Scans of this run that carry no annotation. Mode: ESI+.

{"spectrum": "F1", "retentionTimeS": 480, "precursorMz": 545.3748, "peak_mz": [426.2288, 325.9587, 380.2498, 327.1777, 169.9767, 287.1866, 344.2014, 417.4262, 480.1880, 447.1800, 441.7811, 458.1997, 459.1543, 525.4229, 529.3829, 288.1971, 479.2030, 187.0583], "i": [100, 95, 94, 85, 84, 81, 81, 79, 79, 76, 73, 71, 71, 71, 71, 69, 69, 68]}

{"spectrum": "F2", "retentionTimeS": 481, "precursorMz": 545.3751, "peak_mz": [311.1880, 350.2708, 426.2245, 423.2146, 111.1134, 507.5005, 542.8324, 347.1052, 381.2980, 534.2668, 265.1629, 413.1643, 259.1545, 427.8692, 165.0911, 543.3796, 136.9314, 503.9010], "i": [100, 33, 33, 30, 29, 29, 29, 28, 27, 27, 27, 26, 25, 25, 25, 25, 24, 24]}

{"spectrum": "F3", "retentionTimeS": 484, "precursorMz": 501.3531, "peak_mz": [145.9676, 475.2050, 378.7448, 379.2523, 311.1953, 422.9640, 109.1129, 439.7539, 492.7953, 317.2230, 455.2134, 256.2345, 320.8659, 437.9490, 200.1514, 231.9930, 285.1844, 291.2274], "i": [100, 96, 85, 85, 72, 72, 70, 70, 69, 64, 64, 63, 63, 63, 58, 58, 58, 58]}

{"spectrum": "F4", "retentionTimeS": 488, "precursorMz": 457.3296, "peak_mz": [384.3217, 301.1128, 439.2362, 433.7116, 184.1085, 330.2393, 437.3783, 443.9066, 455.3658, 284.2675, 382.2610, 433.4547, 410.7278, 455.4253, 315.1867], "i": [100, 94, 89, 83, 80, 80, 80, 80, 78, 74, 74, 72, 70, 69, 65]}

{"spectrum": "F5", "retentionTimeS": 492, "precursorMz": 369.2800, "peak_mz": [327.2028, 335.0120, 186.0525, 344.2083, 355.0646, 367.3203, 264.9715, 133.0866, 336.3354, 341.2430, 185.9900, 189.0827, 237.0331, 245.7320, 273.2524, 317.2021, 278.7331, 134.9986], "i": [100, 98, 96, 96, 96, 94, 89, 87, 87, 85, 81, 79, 79, 79, 79, 79, 77, 74]}

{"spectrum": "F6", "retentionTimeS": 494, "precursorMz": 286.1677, "peak_mz": [175.0615, 186.0541, 188.0655, 261.2361, 176.0653, 216.9290, 204.9117, 282.9913, 90.9294, 117.0917, 174.0474, 86.8717, 246.1485, 264.7837, 284.2898, 269.9470, 284.1943, 189.0745], "i": [100, 54, 48, 43, 42, 31, 29, 29, 28, 26, 26, 26, 26, 26, 26, 25, 25, 24]}

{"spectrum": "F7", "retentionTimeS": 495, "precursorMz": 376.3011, "peak_mz": [210.9715, 136.9313, 321.2122, 340.1889, 366.9924, 136.9593, 267.2664, 373.2439, 288.8727, 239.1424, 310.8729, 308.9865, 334.1567, 346.9677, 109.0611, 135.0010, 151.1552, 272.1385], "i": [100, 88, 73, 65, 60, 54, 54, 49, 47, 45, 44, 43, 43, 42, 41, 41, 40, 39]}

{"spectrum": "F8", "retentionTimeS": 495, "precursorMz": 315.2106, "peak_mz": [313.2075, 162.0575, 292.1692, 255.0959, 272.1966, 299.9304, 203.1382, 174.0580, 296.3333, 175.0560, 121.1001, 313.2743, 170.0932, 298.3198, 313.3494, 239.2963, 289.0045], "i": [100, 55, 48, 45, 38, 38, 37, 37, 37, 36, 35, 35, 34, 34, 31, 28, 28]}

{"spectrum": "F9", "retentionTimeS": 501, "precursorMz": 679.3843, "peak_mz": [474.9305, 677.4716, 541.9656, 361.1985, 443.1997, 226.9583, 315.9809, 614.3268, 220.1776, 204.1293, 626.8277, 663.4448, 677.0338, 372.8056, 641.4032, 148.0015, 328.8892, 577.5270], "i": [100, 86, 79, 76, 75, 73, 66, 66, 65, 63, 59, 59, 59, 58, 58, 55, 55, 55]}

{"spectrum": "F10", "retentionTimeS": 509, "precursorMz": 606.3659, "peak_mz": [603.9030, 604.4178, 483.2846, 173.0857, 419.9099, 374.7565, 596.9057, 177.1147, 136.0366, 332.9501, 414.3020, 265.9599, 286.9993, 602.3677, 416.8412, 314.3000, 226.9481, 444.3824], "i": [100, 75, 61, 60, 58, 57, 53, 52, 51, 51, 49, 48, 47, 46, 45, 43, 42, 42]}

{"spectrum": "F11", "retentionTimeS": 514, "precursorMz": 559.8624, "peak_mz": [551.3726, 208.1349, 333.1763, 325.2087, 342.1818, 431.2681, 203.0622, 357.9509, 333.2598, 364.1894, 221.1348, 508.2841, 550.3975, 327.9416, 497.3913, 344.2683, 269.2812, 291.0792], "i": [100, 58, 58, 57, 57, 57, 56, 56, 55, 55, 54, 53, 49, 48, 48, 47, 46, 46]}

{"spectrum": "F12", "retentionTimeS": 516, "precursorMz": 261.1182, "peak_mz": [175.0612, 176.0658, 133.0501, 204.0990, 177.0717, 259.0810, 259.1154, 188.0732, 158.0778, 221.1553, 117.9353, 204.1523, 245.9789, 256.7101, 213.0085, 214.1047, 147.0634, 148.0234], "i": [100, 34, 22, 22, 21, 21, 19, 18, 18, 18, 17, 16, 16, 16, 16, 16, 16, 16]}

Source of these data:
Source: Pseudomonas
Instrument: maXis
Preparation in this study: Bacterial cultures extracted with ethyl acetate or methanol; LC-MS on a maXis qTOF.
Extract: methanol
Dataset: Pseudomonas Isolates HumanLung CF
MassIVE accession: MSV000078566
